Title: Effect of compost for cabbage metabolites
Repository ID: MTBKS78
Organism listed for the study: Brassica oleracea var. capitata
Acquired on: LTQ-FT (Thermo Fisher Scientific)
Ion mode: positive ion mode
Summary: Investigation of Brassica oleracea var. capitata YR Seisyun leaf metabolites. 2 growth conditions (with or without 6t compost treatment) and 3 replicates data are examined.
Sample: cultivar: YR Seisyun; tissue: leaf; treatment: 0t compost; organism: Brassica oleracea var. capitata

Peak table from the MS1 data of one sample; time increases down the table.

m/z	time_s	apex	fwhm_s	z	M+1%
1140.652	523	8.1e3	16	-	-
441.061	525	1.1e4	27	-	-
223.465	525	8.1e3	23	-	-
210.061	527	3.1e4	8	-	-
441.054	527	6.9e3	47	-	-
381.035	528	1.6e4	16	-	-
818.412	528	1.4e4	28	-	-
1124.680	533	1.1e4	57	-	-
551.853	533	1.1e4	85	-	-
810.937	533	9.1e3	139	-	-
1102.735	533	7.3e3	25	-	-
117.590	533	5.8e3	54	-	-
405.208	535	6.9e3	18	-	-
308.088	537	1.4e4	38	-	-
188.019	537	1.1e4	28	-	-
308.085	537	8.8e3	16	-	-
438.980	537	6.4e3	9	-	-
198.185	539	8.2e3	20	-	-
210.062	539	5.7e3	28	-	-
266.232	541	3.6e4	51	-	-
1120.727	541	2.1e4	124	-	-
304.645	541	5.5e3	49	-	-
381.035	543	1.7e4	10	-	-
377.068	543	1.2e4	37	-	-
189.015	543	9.0e3	197	-	-
344.083	543	7.5e3	39	-	-
811.904	545	1.1e4	19	-	-
1118.644	545	9.8e3	84	-	-
171.076	545	8.7e3	7	-	-
391.284	547	1.2e4	21	-	-
195.087	547	1.1e4	21	-	-
143.118	549	4.7e3	21	-	-
1123.676	551	1.3e4	96	-	-
818.913	551	1.1e4	76	-	-
324.207	551	1.0e4	69	-	-
380.036	551	7.2e3	28	-	-
382.029	553	1.2e4	38	-	-
171.076	553	1.1e4	12	-	-
224.185	553	1.1e4	7	-	-
1147.754	553	7.6e3	9	-	-
198.185	555	1.0e4	30	-	-
405.196	555	8.6e3	84	-	-
189.018	555	6.4e3	30	-	-
380.041	555	5.7e3	55	-	-
207.159	555	5.5e3	14	-	-
223.464	557	8.0e3	14	-	-
377.045	559	7.0e3	13	-	-
810.954	561	5.5e3	32	-	-
171.076	563	1.3e4	10	-	-
224.185	563	1.2e4	26	-	-
610.295	563	7.6e3	28	-	-
189.017	563	6.6e3	41	-	-
609.234	563	5.3e3	43	-	-
376.042	567	2.2e4	40	-	-
188.020	567	7.8e3	18	-	-
249.206	570	1.9e4	52	-	-
1104.704	570	8.1e3	39	-	-
405.201	570	6.7e3	23	-	-
1118.763	570	6.5e3	17	-	-
405.208	570	6.1e3	54	-	-
610.273	572	1.7e4	107	-	-
405.447	572	7.4e3	59	-	-
329.006	572	7.1e3	13	-	-
117.590	572	4.8e3	40	-	-
610.211	575	1.4e4	39	-	-
811.903	575	1.1e4	13	-	-
812.419	575	7.4e3	42	-	-
641.270	577	1.1e4	27	-	-
1147.756	579	9.0e3	16	-	-
380.036	579	7.9e3	27	-	-
360.150	579	7.5e3	33	-	-
470.356	581	1.3e4	33	-	-
391.284	581	7.9e3	13	-	-
223.466	581	6.9e3	27	-	-
188.021	581	4.8e3	11	-	-
469.340	581	4.2e3	31	-	-
304.646	583	5.3e3	48	-	-
810.954	583	4.8e3	22	-	-
224.011	583	4.7e3	10	-	-
1119.768	583	4.2e3	21	-	-
469.353	585	2.4e4	50	-	-
377.032	585	8.0e3	57	-	-
612.207	588	1.8e4	86	-	-
469.348	590	6.7e3	24	-	-
753.065	590	6.0e3	17	-	-
1101.737	592	4.7e3	26	-	-
810.436	594	1.1e4	115	-	-
224.185	594	1.0e4	41	-	-
1124.678	598	8.3e3	20	-	-
1495.818	601	1.6e4	23	-	-
382.029	601	1.4e4	56	-	-
612.288	601	9.1e3	17	-	-
405.197	601	7.5e3	17	-	-
249.206	603	1.8e4	50	-	-
223.468	603	1.3e4	43	-	-
1139.651	603	8.8e3	32	1	89
609.231	603	5.0e3	22	-	-
611.263	603	4.8e3	70	-	-
377.064	605	3.3e4	7	-	-
391.284	607	9.8e3	24	-	-
